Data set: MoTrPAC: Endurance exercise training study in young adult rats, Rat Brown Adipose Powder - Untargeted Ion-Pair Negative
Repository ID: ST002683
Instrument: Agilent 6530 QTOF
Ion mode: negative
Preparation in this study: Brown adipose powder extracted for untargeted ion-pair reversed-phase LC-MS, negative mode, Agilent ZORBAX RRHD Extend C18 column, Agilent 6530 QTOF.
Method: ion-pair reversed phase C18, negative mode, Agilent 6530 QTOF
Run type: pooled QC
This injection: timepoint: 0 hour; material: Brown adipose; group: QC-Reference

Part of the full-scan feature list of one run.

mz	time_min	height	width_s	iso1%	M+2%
223.020	5.40	2.2e3	14	-	-
491.965	5.42	3.0e3	57	-	-
449.914	5.42	3.0e3	10	-	-
480.881	5.42	2.2e3	48	-	-
472.974	5.42	2.0e3	8	-	-
607.901	5.44	2.1e3	39	-	-
202.987	5.44	2.1e3	59	-	-
414.979	5.45	2.8e3	11	-	-
390.965	5.45	2.6e3	27	-	-
436.953	5.45	2.0e3	38	-	-
375.020	5.47	4.9e3	7	-	-
250.974	5.47	4.4e3	10	-	-
334.977	5.47	2.9e3	41	-	-
207.967	5.47	2.9e3	33	-	-
283.929	5.47	2.5e3	6	-	-
329.968	5.47	2.5e3	8	-	-
457.020	5.47	2.2e3	14	-	-
445.909	5.47	2.2e3	6	-	-
449.921	5.47	2.1e3	10	-	-
530.923	5.47	2.1e3	24	-	-
490.961	5.47	2.0e3	6	-	-
135.030	5.49	6.7e3	7	-	-
293.047	5.49	2.9e3	6	-	-
525.905	5.49	2.3e3	10	-	-
314.998	5.49	2.0e3	9	-	-
189.957	5.50	5.7e3	97	-	-
293.017	5.50	4.8e3	10	-	-
332.975	5.50	2.3e3	7	-	-
464.920	5.50	2.0e3	13	-	-
523.901	5.50	1.9e3	5	-	-
648.199	5.52	7.1e3	5	-	-
353.963	5.52	3.0e3	103	-	-
207.964	5.52	2.9e3	7	-	-
531.920	5.54	3.4e3	58	-	-
367.915	5.55	3.6e3	16	-	-
366.922	5.55	2.6e3	47	-	-
573.967	5.55	2.3e3	24	-	-
354.955	5.55	1.9e3	10	-	-
448.920	5.57	2.1e3	13	-	-
388.978	5.57	1.9e3	5	-	-
